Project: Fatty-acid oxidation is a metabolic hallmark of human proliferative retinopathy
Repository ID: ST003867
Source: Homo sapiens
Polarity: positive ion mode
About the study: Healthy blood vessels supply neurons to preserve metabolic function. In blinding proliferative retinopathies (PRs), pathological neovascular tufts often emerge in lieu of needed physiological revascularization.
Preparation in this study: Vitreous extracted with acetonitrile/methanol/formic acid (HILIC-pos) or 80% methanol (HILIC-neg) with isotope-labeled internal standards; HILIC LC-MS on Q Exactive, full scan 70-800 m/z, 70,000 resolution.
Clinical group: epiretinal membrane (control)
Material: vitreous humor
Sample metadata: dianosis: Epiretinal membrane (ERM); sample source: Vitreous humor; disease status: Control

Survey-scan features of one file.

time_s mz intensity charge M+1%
101 190.071 2.7e5 - -
101 594.582 2.3e5 1 45
101 659.287 2.3e5 1 40
101 99.117 2.2e5 - -
101 377.269 2.1e5 - -
101 81.045 2.1e5 - -
101 113.132 1.7e5 - -
101 110.071 1.7e5 - -
101 474.379 1.4e5 - -
101 489.313 1.3e5 - -
101 437.435 1.2e5 - -
101 281.051 1.0e5 - -
101 167.055 9.4e4 - -
101 298.082 8.9e4 - -
101 688.500 8.2e4 - -
101 261.149 7.3e4 - -
101 299.079 7.1e4 - -
101 214.095 6.3e4 - -
101 339.326 6.1e4 - -
102 377.229 8.2e5 1 19
102 566.551 5.2e5 1 37
102 313.274 4.8e5 1 15
102 247.133 3.0e5 - -
102 329.160 2.3e5 - -
102 473.318 2.1e5 1 31
102 233.190 2.1e5 - -
102 459.266 1.1e5 - -
102 537.192 1.0e5 - -
102 581.243 9.6e4 - -
102 490.374 9.1e4 - -
102 481.425 9.1e4 - -
102 523.472 8.8e4 - -
102 465.430 8.7e4 - -
102 177.091 8.5e4 - -
102 502.410 7.8e4 - -
102 518.405 7.6e4 - -
102 453.394 5.6e4 - -
102 788.287 4.7e5 1 36
102 403.233 3.4e5 1 24
102 538.520 3.1e5 1 31
102 409.201 2.0e5 - -
102 403.306 1.9e5 - -
102 584.252 1.8e5 - -
102 423.383 1.7e5 - -
102 389.269 1.5e5 - -
102 409.368 1.0e5 - -
102 361.222 1.0e5 - -
102 356.280 9.6e4 - -
102 421.368 9.0e4 - -
102 448.400 8.7e4 - -
102 282.279 7.4e4 - -
102 236.060 7.4e4 - -
102 407.389 5.8e4 - -
102 521.457 5.4e4 - -
103 171.138 8.3e5 1 11
103 462.210 3.5e5 1 30
103 395.388 1.7e5 - -
103 439.378 1.4e5 - -
103 204.088 1.2e5 - -
103 632.437 9.7e4 - -
103 469.389 9.6e4 - -
103 341.305 8.2e4 - -
103 467.373 8.0e4 - -
103 383.331 7.9e4 - -
103 399.326 7.8e4 - -
103 383.316 7.7e4 - -
103 405.264 7.3e4 - -
103 495.405 6.8e4 - -
103 287.222 9.1e5 1 17
103 297.279 3.5e5 - -
103 353.341 3.2e5 - -
103 407.316 1.4e5 - -
103 369.125 1.1e5 - -
103 451.378 1.0e5 - -
103 460.194 9.4e4 - -
103 353.305 9.2e4 - -
103 365.341 8.9e4 - -
103 618.421 8.0e4 - -
103 267.268 7.8e4 - -
103 437.362 7.2e4 - -
103 337.310 6.7e4 - -
103 446.348 6.1e4 - -
104 556.275 9.6e5 1 28
104 299.258 9.1e5 1 18
104 190.050 7.7e5 1 10
104 223.096 7.4e5 1 13
104 304.248 6.8e5 - -
104 225.112 5.8e5 1 13
104 313.143 3.1e5 - -
104 475.297 2.9e5 - -
104 321.240 2.4e5 - -
104 512.286 2.1e5 - -
104 91.054 2.0e5 - -
104 285.242 1.6e5 - -
104 337.144 1.5e5 - -
104 379.321 1.5e5 - -
104 121.028 1.5e5 - -
104 604.406 1.4e5 - -
104 317.115 1.2e5 - -
104 409.331 1.1e5 - -
104 453.357 9.1e4 - -
104 469.352 8.9e4 - -
104 534.270 8.7e4 - -
104 401.194 8.5e4 - -
104 439.342 7.9e4 - -
104 740.276 7.9e4 - -
104 463.414 7.9e4 - -
104 423.347 7.8e4 - -
104 479.410 6.7e4 - -
104 467.228 9.6e5 1 23
104 489.212 9.0e5 1 28
104 281.248 7.4e5 1 23
104 343.154 5.1e5 1 18
104 668.255 5.1e5 1 40
104 311.294 4.6e5 1 19
104 301.141 3.4e5 - -
104 546.234 2.2e5 - -
104 381.336 2.0e5 - -
104 505.184 1.9e5 - -
104 596.234 1.8e5 - -
104 289.237 1.8e5 - -
104 309.279 1.8e5 - -
104 511.194 1.7e5 - -
104 441.321 1.3e5 - -
104 323.295 1.3e5 - -
104 236.114 1.1e5 - -
104 367.321 1.1e5 - -
104 393.336 1.0e5 - -
104 521.420 9.6e4 - -
104 407.352 9.4e4 - -
104 179.179 9.4e4 - -
104 590.390 8.8e4 - -
104 125.132 8.6e4 - -
104 455.337 7.6e4 - -
105 353.139 3.2e5 - -
105 339.289 2.9e5 - -
105 263.237 2.9e5 - -
105 397.331 2.0e5 - -
105 259.191 1.8e5 - -
105 528.223 1.6e5 - -
105 294.206 1.3e5 - -
105 365.136 1.2e5 - -
105 315.192 1.1e5 - -
105 427.305 1.0e5 - -
105 425.326 9.6e4 - -
105 277.253 8.5e4 - -
106 378.212 5.9e5 1 16
106 504.280 5.0e5 1 31
106 327.078 4.5e5 1 20
106 253.216 4.0e5 1 19
106 156.138 2.9e5 - -
106 271.227 2.9e5 - -
106 221.117 2.8e5 - -
106 88.022 2.6e5 - -
106 283.263 2.4e5 - -
106 553.390 1.6e5 - -
106 265.253 1.6e5 - -
106 562.322 1.6e5 - -
106 367.284 1.6e5 - -
106 518.260 1.5e5 - -
106 297.058 1.4e5 - -
106 414.228 1.3e5 - -
106 351.290 1.3e5 - -
106 225.221 1.3e5 - -
106 365.305 1.3e5 - -
106 325.274 1.2e5 - -
106 253.253 1.2e5 - -
106 295.263 1.2e5 - -
106 291.268 1.1e5 - -
106 174.128 1.0e5 - -
106 194.126 9.1e4 - -
106 349.310 8.5e4 - -
106 257.211 7.4e4 - -
106 435.347 7.0e4 - -
106 215.089 7.0e4 - -
106 578.260 6.9e5 1 25
106 281.102 6.1e5 1 18
106 446.239 6.0e5 1 20
106 105.034 3.3e5 - -
106 255.232 3.1e5 - -
106 734.277 2.9e5 1 33
106 273.185 2.2e5 - -
106 425.144 2.2e5 - -
106 235.206 2.1e5 - -
106 277.180 1.7e5 - -
106 323.258 1.7e5 - -
106 327.253 1.6e5 - -
106 311.258 1.4e5 - -
106 254.212 1.4e5 - -
106 433.154 1.4e5 - -
106 307.263 1.4e5 - -
106 314.269 1.4e5 - -
106 311.128 1.4e5 - -
106 305.248 1.3e5 - -
106 207.211 1.1e5 - -
106 381.300 1.1e5 - -
106 452.249 1.1e5 - -
106 395.316 9.7e4 - -
106 397.295 9.4e4 - -
106 349.274 9.3e4 - -
106 287.237 8.8e4 - -
106 363.326 7.9e4 - -
106 351.326 7.9e4 - -
106 168.978 6.8e4 - -
107 297.243 6.5e5 1 17
107 241.216 5.0e5 - -
107 279.232 3.8e5 1 21
107 151.148 3.3e5 - -
107 355.284 2.9e5 - -
107 267.232 2.7e5 - -
107 583.215 2.1e5 - -
107 341.269 1.1e5 - -
107 303.232 1.0e5 - -
107 149.060 4.9e5 - -
107 298.165 3.3e5 - -
107 263.128 2.9e5 - -
107 83.085 2.2e5 - -
107 309.242 1.7e5 - -
107 293.248 1.4e5 - -
107 353.269 1.3e5 - -
107 193.195 1.1e5 - -
107 320.207 8.9e4 - -
108 167.034 9.0e5 - -
108 309.112 5.4e5 1 20
108 430.244 4.2e5 1 22
108 614.245 4.0e5 1 38
108 127.112 3.5e5 - -
108 251.201 3.1e5 - -
108 137.132 2.9e5 - -
108 177.055 2.9e5 - -
108 165.164 2.8e5 - -
108 206.154 2.5e5 - -
108 223.206 2.2e5 - -
108 270.279 1.9e5 - -
108 337.274 1.9e5 - -
108 357.206 1.8e5 - -
108 289.216 1.7e5 - -
108 597.218 1.7e5 - -
108 507.199 1.6e5 - -
108 436.254 1.5e5 - -
108 485.239 1.5e5 - -
108 183.174 1.4e5 - -
108 249.221 1.4e5 - -
108 339.253 1.4e5 - -
108 205.195 1.4e5 - -
108 97.101 1.4e5 - -
108 492.223 1.3e5 - -
108 251.237 1.3e5 - -
108 237.221 1.3e5 - -
108 383.279 1.2e5 - -
108 291.232 1.2e5 - -
108 458.275 1.2e5 - -
108 177.164 1.2e5 - -
108 525.197 1.1e5 - -
108 211.206 1.1e5 - -
108 411.310 9.5e4 - -
108 233.226 9.3e4 - -
108 214.084 9.3e4 - -
108 358.295 9.1e4 - -
108 330.264 9.4e5 1 20
108 313.237 8.4e5 1 19
108 277.216 6.3e5 1 19
108 341.196 6.2e5 1 21
108 362.217 4.8e5 1 23
108 194.118 4.7e5 - -
108 502.265 3.7e5 1 27
108 435.201 3.7e5 1 32
108 335.219 3.2e5 - -
108 239.201 3.2e5 - -
108 225.185 3.0e5 - -
108 269.211 2.4e5 - -
108 361.237 2.0e5 - -
108 315.196 1.7e5 - -
108 195.174 1.5e5 - -
108 355.248 1.4e5 - -
108 225.091 1.3e5 - -
108 369.264 1.2e5 - -
108 261.112 1.2e5 - -
108 261.221 9.6e4 - -
108 287.185 8.6e4 - -
108 409.295 7.5e4 - -
109 227.201 9.1e5 1 23
109 180.102 6.6e5 - -
109 324.196 4.4e5 - -
109 213.185 3.1e5 - -
109 191.179 3.0e5 - -
109 265.216 2.9e5 - -
109 283.079 2.9e5 - -
109 285.206 2.5e5 - -
109 341.232 2.0e5 - -
109 325.237 1.9e5 - -
109 273.221 1.3e5 - -
109 307.227 1.2e5 - -
109 299.222 1.2e5 - -
109 275.201 1.0e5 - -
109 476.286 1.0e5 - -
109 259.206 9.7e4 - -
109 155.143 9.0e4 - -
109 317.207 4.4e5 - -
109 553.187 2.5e5 - -
109 281.211 2.2e5 - -
109 293.211 2.2e5 - -
109 322.186 2.2e5 - -
109 283.227 1.7e5 - -
109 115.039 1.5e5 - -
109 323.222 1.1e5 - -
109 474.270 8.8e4 - -
109 271.206 8.5e4 - -
110 143.107 4.4e5 - -
110 255.196 3.6e5 - -
110 408.223 2.0e5 - -
110 448.254 2.0e5 - -
110 402.249 1.6e5 - -
110 236.222 1.4e5 - -
110 297.076 1.3e5 - -
110 351.253 1.3e5 - -
110 369.227 1.2e5 - -
110 340.191 1.2e5 - -
110 302.233 8.5e4 - -
110 406.244 8.4e4 - -
110 158.118 7.8e4 - -
110 388.160 6.5e5 - -
110 235.169 6.2e5 - -
110 478.205 6.0e5 1 34
110 304.176 3.5e5 - -
110 209.190 3.4e5 - -
110 371.134 3.2e5 - -
110 283.191 2.9e5 - -
110 325.201 2.6e5 - -
110 329.005 2.6e5 - -
110 327.217 2.5e5 - -
110 311.222 2.4e5 - -
110 346.223 2.3e5 - -
110 297.206 1.9e5 - -
110 257.175 1.7e5 - -
110 393.116 1.6e5 - -
110 279.196 1.6e5 - -
110 319.227 1.4e5 - -
110 313.201 1.4e5 - -
110 284.141 1.2e5 - -
110 460.181 1.1e5 - -
110 337.238 1.1e5 - -
110 367.248 1.1e5 - -
110 350.218 9.2e4 - -
110 374.254 8.5e4 - -
110 460.291 7.1e4 - -
111 227.091 7.5e5 - -
111 299.113 5.4e5 - -
111 449.149 4.8e5 1 21
111 302.196 3.5e5 - -
111 207.174 3.5e5 - -
111 327.008 3.0e5 - -
111 353.123 2.8e5 - -
111 265.180 2.7e5 - -
111 376.197 2.5e5 - -
111 161.132 2.3e5 - -
111 141.127 2.2e5 - -
111 166.086 1.9e5 - -
111 332.207 1.8e5 - -
111 263.201 1.7e5 - -
111 241.180 1.7e5 - -
111 251.000 1.6e5 - -
111 364.197 1.6e5 - -
111 189.164 1.4e5 - -
111 304.212 1.3e5 - -
111 339.217 1.3e5 - -
111 490.265 1.1e5 - -
111 330.228 9.5e4 - -
111 141.110 9.3e4 - -
111 145.122 8.6e4 - -
111 187.148 8.1e4 - -
111 123.117 9.7e5 1 10
111 157.086 7.5e5 - -
111 197.154 2.9e5 - -
111 418.244 2.3e5 - -
111 243.159 2.3e5 - -
111 300.181 2.1e5 - -
111 178.035 2.0e5 - -
111 254.183 1.7e5 - -
111 388.233 1.6e5 - -
111 307.191 1.5e5 - -
111 355.212 1.1e5 - -
111 138.099 1.1e5 - -
111 404.264 1.1e5 - -
111 314.160 1.0e5 - -
111 316.139 1.0e5 - -
111 357.227 1.0e5 - -
111 416.265 9.6e4 - -
111 343.212 9.6e4 - -
112 265.104 4.0e5 - -
112 301.165 4.0e5 - -
112 271.190 3.9e5 - -
112 309.206 3.2e5 - -
112 299.185 3.1e5 - -
112 288.181 3.0e5 - -
112 229.107 2.8e5 - -
112 167.143 2.5e5 - -
112 390.212 2.4e5 - -
112 85.065 2.1e5 - -
112 251.128 2.1e5 - -
